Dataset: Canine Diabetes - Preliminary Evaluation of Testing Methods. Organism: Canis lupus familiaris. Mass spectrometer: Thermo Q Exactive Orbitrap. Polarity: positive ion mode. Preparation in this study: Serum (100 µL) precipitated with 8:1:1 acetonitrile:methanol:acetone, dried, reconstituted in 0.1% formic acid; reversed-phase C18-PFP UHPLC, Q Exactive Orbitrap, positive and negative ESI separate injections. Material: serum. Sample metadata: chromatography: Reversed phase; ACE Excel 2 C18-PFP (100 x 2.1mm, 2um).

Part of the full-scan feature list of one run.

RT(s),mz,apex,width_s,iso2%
44,130.050,5.9e7,2,1
44,127.039,1.7e7,2,-
44,163.060,9.0e6,2,-
44,144.065,7.4e6,2,-
44,117.054,4.4e6,2,-
44,109.028,2.9e6,2,-
44,99.044,1.7e6,2,-
44,391.101,8.1e6,2,4
44,132.065,3.4e6,2,-
44,74.060,2.3e6,2,-
44,390.105,1.9e6,2,-
44,290.075,1.9e6,2,-
44,148.073,1.9e6,2,-
44,174.019,2.8e6,2,-
44,157.170,1.9e6,2,-
45,223.092,6.5e6,2,-
45,241.103,6.4e6,2,2
45,280.091,3.1e7,2,1
45,258.109,3.0e7,2,1
45,241.129,4.6e7,1,1
45,245.074,1.9e6,2,-
45,148.043,3.2e6,2,5
46,121.072,5.3e7,2,-
46,198.123,4.0e7,1,1
46,188.035,3.7e7,1,4
46,120.077,5.7e6,3,-
46,189.134,5.1e6,2,9
46,263.111,1.9e6,2,-
46,154.134,1.5e6,1,-
46,148.060,1.5e7,2,1
46,204.009,1.7e6,1,11
46,198.085,1.8e7,1,1
46,220.105,1.8e6,2,-
46,140.068,2.6e7,1,-
46,156.042,1.7e6,1,-
47,164.128,2.3e6,1,-
47,257.146,2.3e7,1,1
47,166.053,5.4e7,3,5
47,176.103,4.4e7,2,-
47,159.076,8.6e6,2,-
47,93.055,2.8e6,2,-
47,115.036,1.6e6,2,-
47,100.050,4.0e6,1,-
48,90.526,1.7e6,1,-
48,235.164,9.9e7,2,1
48,159.051,4.1e7,2,1
48,181.033,9.7e6,2,-
48,119.083,4.6e6,2,-
48,134.081,1.7e6,4,-
48,118.086,1.4e9,2,-
48,116.046,7.2e6,2,-
48,352.243,3.2e6,1,-
48,140.068,1.3e7,2,-
48,129.065,5.7e6,2,-
49,221.185,5.4e7,3,1
49,128.521,2.2e6,3,-
49,104.071,1.3e8,2,-
49,104.107,1.0e8,2,-
50,115.087,1.6e6,2,-
50,182.048,1.6e6,2,-
50,79.018,1.9e6,2,-
51,130.061,5.9e6,2,12
51,117.068,1.8e6,2,-
51,116.071,5.5e8,2,-
51,70.065,7.5e6,2,-
51,138.052,5.6e6,2,-
51,171.051,5.6e6,2,-
52,129.066,1.6e7,2,-
52,193.154,5.6e6,1,-
52,249.155,3.5e6,1,-
52,217.154,1.6e7,2,1
52,226.118,1.5e6,2,-
53,161.092,2.9e6,2,-
53,148.096,1.9e6,2,-
53,151.144,9.7e7,3,-
53,76.076,7.1e7,2,-
53,263.145,3.5e6,2,-
54,132.076,5.3e8,2,-
54,135.095,7.4e6,2,-
54,133.074,5.6e6,2,-
54,119.016,3.1e6,2,5
54,154.058,2.8e6,2,-
54,77.079,2.4e6,2,-
54,162.076,2.9e6,2,-
54,152.037,1.9e6,2,-
55,114.066,3.6e8,2,-
55,227.124,9.8e6,1,-
55,115.063,4.5e6,2,-
55,104.107,2.0e6,4,-
55,190.118,1.3e7,3,-
55,189.134,4.3e6,2,-
55,136.048,3.2e6,2,-
55,189.061,2.7e6,2,-
55,171.051,1.9e6,2,-
56,162.112,2.9e8,2,1
56,146.081,3.6e6,2,-
56,323.217,2.5e6,2,3
56,83.060,1.6e6,13,-
57,157.061,2.8e6,2,-
58,196.063,5.3e6,2,4
58,175.107,6.1e6,2,1
59,132.102,2.2e6,2,-
59,148.097,6.5e6,2,1
60,103.039,2.4e6,3,-
60,203.150,1.7e7,2,1
61,120.065,1.3e7,2,1
61,144.102,1.2e7,3,-
61,88.023,2.2e6,11,-
62,225.123,2.4e6,2,-
62,99.531,4.3e6,14,-
62,229.129,3.8e6,2,1
63,132.102,6.8e6,2,-
64,190.107,2.4e6,2,-
64,141.066,1.7e7,2,1
65,226.118,7.7e6,2,1
65,198.087,4.8e6,2,-
65,203.034,2.0e6,2,-
66,181.052,1.7e6,2,-
66,298.131,1.6e6,2,-
66,390.190,1.5e6,2,-
66,118.086,1.7e9,3,-
66,140.068,1.3e7,3,-
66,72.081,1.2e8,3,-
66,245.160,2.1e6,2,-
67,119.083,6.5e6,2,-
68,217.118,1.3e7,2,1
68,239.100,2.6e6,2,-
68,109.521,1.8e6,2,-
69,160.096,9.3e6,2,-
69,171.076,1.7e7,2,1
71,173.042,2.0e6,2,-
72,174.991,4.3e6,4,1
72,118.050,2.0e6,2,-
72,148.097,2.7e7,2,1
72,119.018,6.3e6,3,2
72,130.526,3.6e6,3,4
72,106.023,2.3e6,4,-
72,130.086,2.0e7,2,-
72,103.520,4.7e6,3,-
72,149.081,4.2e6,1,-
72,155.042,3.6e6,2,-
72,205.028,1.8e6,3,-
72,135.003,1.6e6,3,-
72,170.012,1.5e6,3,-
72,133.061,1.2e7,2,1
72,115.028,9.0e6,3,-
72,115.050,4.1e6,2,-
72,128.023,2.4e6,3,-
73,193.002,1.5e6,4,-
73,280.138,1.5e7,2,2
73,262.128,1.8e6,2,-
73,146.117,3.4e7,2,-
73,141.066,4.2e6,2,-
75,189.123,5.4e6,3,-
75,180.069,4.4e6,2,5
76,189.087,1.9e7,2,1
76,211.068,4.3e6,3,1
76,172.060,2.1e6,2,-
76,130.050,2.1e6,3,-
76,143.539,1.7e6,2,-
78,180.069,4.9e6,2,4
79,116.071,1.6e6,3,-
79,90.526,9.7e6,43,-
79,102.034,1.9e6,9,-
79,120.060,1.6e6,3,-
81,113.035,2.0e6,3,-
82,182.985,2.5e6,50,-
83,141.958,5.5e6,68,-
83,150.058,7.8e7,3,5
83,133.032,7.9e6,3,4
83,104.053,2.9e6,3,5
83,166.053,2.8e6,6,-
83,148.043,2.0e6,5,-
83,79.018,3.1e6,45,-
84,267.058,1.8e6,3,-
84,245.076,4.1e6,3,1
84,171.534,1.7e6,3,-
84,208.094,1.5e6,3,-
86,186.112,1.2e7,4,1
86,128.070,1.7e6,4,-
91,99.531,5.6e6,44,-
91,130.097,2.6e6,3,-
92,88.023,2.7e6,44,-
92,547.199,2.3e6,3,5
92,274.103,5.7e7,3,2
92,142.061,1.5e7,3,-
93,125.986,3.8e6,68,-
93,141.066,3.6e7,3,-
93,123.055,4.4e6,3,-
93,244.092,2.5e6,3,-
93,149.081,3.1e6,4,-
93,143.997,2.1e6,50,-
93,112.050,1.7e6,3,-
94,146.092,4.2e6,3,2
95,174.112,3.0e6,4,1
95,167.092,3.1e6,3,-
99,159.969,3.2e6,49,-
102,162.076,2.0e6,3,-
106,130.050,4.6e7,3,-
106,169.035,6.2e6,3,1
